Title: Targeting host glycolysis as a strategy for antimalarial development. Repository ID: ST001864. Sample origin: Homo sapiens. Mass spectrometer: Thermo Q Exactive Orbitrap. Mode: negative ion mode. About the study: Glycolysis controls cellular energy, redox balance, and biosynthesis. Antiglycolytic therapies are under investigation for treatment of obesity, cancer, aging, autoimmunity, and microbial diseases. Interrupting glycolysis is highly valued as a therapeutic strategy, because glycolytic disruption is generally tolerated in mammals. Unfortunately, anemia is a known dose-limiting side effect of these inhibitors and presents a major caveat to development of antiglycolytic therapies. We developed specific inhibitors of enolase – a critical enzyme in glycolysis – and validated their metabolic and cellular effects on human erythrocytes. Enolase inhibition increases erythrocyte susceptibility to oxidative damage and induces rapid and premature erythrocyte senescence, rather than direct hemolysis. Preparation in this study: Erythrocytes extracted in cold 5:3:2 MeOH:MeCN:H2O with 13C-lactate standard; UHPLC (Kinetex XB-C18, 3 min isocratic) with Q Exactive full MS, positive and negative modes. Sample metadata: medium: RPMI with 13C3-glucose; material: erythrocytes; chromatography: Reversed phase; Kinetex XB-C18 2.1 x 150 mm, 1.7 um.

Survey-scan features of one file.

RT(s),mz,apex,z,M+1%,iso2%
73,486.961,1.6e5,-,-,-
73,378.956,1.6e5,-,-,-
73,600.913,1.5e5,-,-,-
73,308.940,1.5e5,-,-,-
73,406.917,1.5e5,-,-,-
73,136.039,1.5e5,-,-,-
73,73.019,1.4e5,-,-,-
73,285.083,1.4e5,-,-,-
73,478.891,1.4e5,-,-,-
73,584.939,1.3e5,-,-,-
73,371.059,1.3e5,-,-,-
73,390.943,1.3e5,-,-,-
73,428.875,1.3e5,-,-,-
73,340.927,1.2e5,-,-,-
73,324.914,1.1e5,-,-,-
73,488.920,8.9e4,-,-,-
73,534.883,8.9e4,-,-,-
73,127.995,8.7e4,-,-,-
73,166.050,8.4e4,-,-,-
73,576.868,8.1e4,-,-,-
73,520.908,7.7e4,-,-,-
73,406.956,7.6e4,-,-,-
73,568.964,6.4e4,-,-,-
73,202.012,6.3e4,-,-,-
74,221.121,4.2e6,1,10,3
74,336.971,2.0e6,1,9,14
74,238.994,2.0e6,1,7,8
74,223.019,1.5e6,1,6,-
74,320.997,1.4e6,1,9,7
74,434.948,1.2e6,1,12,21
74,418.974,1.1e6,1,9,13
74,352.945,1.1e6,-,-,-
74,254.968,1.0e6,1,7,14
74,164.071,8.2e5,1,8,-
74,450.922,5.1e5,1,12,25
74,403.000,4.7e5,-,-,-
74,532.925,4.3e5,-,-,-
74,299.099,3.0e5,-,-,-
74,354.943,2.6e5,-,-,-
74,412.901,2.4e5,-,-,-
74,302.985,2.4e5,-,-,-
74,426.877,2.3e5,-,-,-
74,614.928,2.3e5,-,-,-
74,135.044,2.2e5,-,-,-
74,598.954,1.9e5,-,-,-
74,630.902,1.9e5,-,-,-
74,224.076,1.7e5,-,-,-
74,590.884,1.7e5,-,-,-
74,396.927,1.6e5,-,-,-
74,476.932,1.4e5,-,-,-
74,222.120,1.4e5,-,-,-
74,510.878,1.4e5,-,-,-
74,210.060,1.3e5,-,-,-
74,606.857,1.3e5,-,-,-
74,534.923,1.3e5,-,-,-
74,616.886,1.2e5,-,-,-
74,422.930,1.2e5,-,-,-
74,574.910,1.1e5,-,-,-
74,712.905,1.0e5,-,-,-
74,592.882,9.9e4,-,-,-
74,168.066,9.9e4,-,-,-
74,238.072,9.3e4,-,-,-
74,324.953,8.7e4,-,-,-
74,524.854,8.6e4,-,-,-
74,496.862,8.1e4,-,-,-
74,592.842,7.9e4,-,-,-
74,608.856,7.7e4,-,-,-
74,688.861,7.7e4,-,-,-
74,438.041,7.5e4,-,-,-
74,141.016,2.9e7,1,5,1
74,156.990,2.1e7,1,4,8
74,61.016,1.6e6,-,-,-
74,145.097,3.8e5,-,-,-
74,213.085,2.2e5,-,-,-
74,548.899,1.4e5,-,-,-
74,246.075,1.2e5,-,-,-
74,262.049,8.3e4,-,-,-
74,632.901,5.6e4,-,-,-
75,60.016,2.2e5,-,-,-
75,236.065,1.4e5,-,-,-
75,207.059,1.0e5,-,-,-
75,243.075,7.9e4,-,-,-
75,271.082,7.0e4,-,-,-
75,189.040,4.4e4,-,-,-
76,180.930,4.7e4,-,-,-
76,131.081,9.6e5,1,6,-
76,173.103,4.9e5,1,8,-
76,87.044,2.7e5,-,-,-
76,159.991,8.0e4,-,-,-
76,136.050,6.3e4,-,-,-
76,378.922,5.5e4,-,-,-
76,394.234,5.4e4,-,-,-
76,368.893,5.3e4,-,-,-
76,148.050,4.8e4,-,-,-
76,373.024,3.7e4,-,-,-
76,150.066,3.4e4,-,-,-
77,97.039,2.3e5,-,-,-
77,178.972,2.3e5,-,-,-
77,392.938,2.0e5,-,-,-
77,194.946,2.0e5,-,-,-
77,229.059,1.8e5,-,-,-
77,314.906,1.1e5,-,-,-
77,348.102,8.4e4,-,-,-
77,259.073,8.3e4,-,-,-
77,227.101,8.1e4,-,-,-
77,121.039,7.9e4,-,-,-
77,298.931,7.6e4,-,-,-
77,473.307,6.6e4,-,-,-
77,458.967,5.6e4,-,-,-
77,123.055,5.3e4,-,-,-
77,154.927,4.5e4,-,-,-
77,263.012,3.7e4,-,-,-
77,222.049,3.0e4,-,-,-
78,294.960,1.8e5,-,-,-
78,376.964,1.5e5,-,-,-
78,278.986,1.3e5,-,-,-
78,310.934,1.2e5,-,-,-
78,196.983,1.2e5,-,-,-
78,181.008,1.0e5,-,-,-
78,408.912,9.5e4,-,-,-
78,474.940,9.3e4,-,-,-
78,490.915,8.8e4,-,-,-
78,275.047,8.5e4,-,-,-
78,252.039,6.6e4,-,-,-
78,360.990,6.5e4,-,-,-
78,134.035,6.3e4,-,-,-
78,120.055,5.8e4,-,-,-
78,412.883,5.7e4,-,-,-
78,362.948,5.3e4,-,-,-
78,94.028,5.3e4,-,-,-
78,396.909,4.6e4,-,-,-
78,460.925,4.0e4,-,-,-
78,182.967,3.1e4,-,-,-
78,99.005,3.4e5,-,-,-
78,106.040,2.6e5,-,-,-
78,158.969,1.9e5,-,-,-
78,280.944,6.6e4,-,-,-
78,142.995,5.2e4,-,-,-
78,478.982,5.0e4,-,-,-
78,84.989,4.9e4,-,-,-
78,264.971,4.1e4,-,-,-
78,262.955,4.1e4,-,-,-
78,376.906,4.1e4,-,-,-
78,270.916,3.8e4,-,-,-
79,146.972,5.7e4,-,-,-
79,144.953,3.3e4,-,-,-
80,82.028,2.0e5,-,-,-
80,128.995,7.8e4,-,-,-
80,278.929,7.4e4,-,-,-
80,381.006,6.7e4,-,-,-
80,396.980,6.6e4,-,-,-
80,294.903,5.4e4,-,-,-
80,212.957,5.2e4,-,-,-
80,162.946,4.6e4,-,-,-
80,259.049,2.8e4,-,-,-
80,147.029,2.3e4,-,-,-
80,78.984,2.2e6,-,-,-
80,154.061,1.6e6,1,7,-
80,161.099,3.2e5,-,-,-
80,114.979,3.1e5,-,-,-
80,506.196,8.8e4,-,-,-
80,100.932,7.1e4,-,-,-
80,142.065,6.8e4,-,-,-
80,203.082,6.4e4,-,-,-
80,426.022,6.4e4,-,-,-
80,410.221,6.1e4,-,-,-
80,131.943,5.7e4,-,-,-
80,186.055,5.6e4,-,-,-
80,134.924,5.3e4,-,-,-
80,192.017,4.5e4,-,-,-
80,152.917,4.2e4,-,-,-
80,90.934,4.1e4,-,-,-
80,264.913,3.9e4,-,-,-
80,262.059,3.9e4,-,-,-
80,300.004,3.7e4,-,-,-
80,244.985,3.4e4,-,-,-
80,271.001,3.4e4,-,-,-
80,289.995,3.4e4,-,-,-
80,232.902,3.3e4,-,-,-
80,74.960,2.6e4,-,-,-
80,172.898,2.5e4,-,-,-
80,304.113,2.3e4,-,-,-
80,382.964,2.3e4,-,-,-
80,366.990,2.3e4,-,-,-
81,116.927,1.3e6,-,-,-
81,115.919,1.2e6,-,-,-
81,130.943,4.4e5,-,-,-
81,113.925,6.6e4,-,-,-
81,170.901,5.9e4,-,-,-
81,100.963,4.8e4,-,-,-
81,210.931,3.4e4,-,-,-
81,201.013,2.6e4,-,-,-
81,129.066,2.2e4,-,-,-
81,117.918,2.1e4,-,-,-
82,83.023,1.0e6,-,-,-
82,93.008,5.5e4,-,-,-
82,137.995,2.8e4,-,-,-
82,192.957,2.7e4,-,-,-
82,333.951,2.6e4,-,-,-
82,154.914,2.3e4,-,-,-
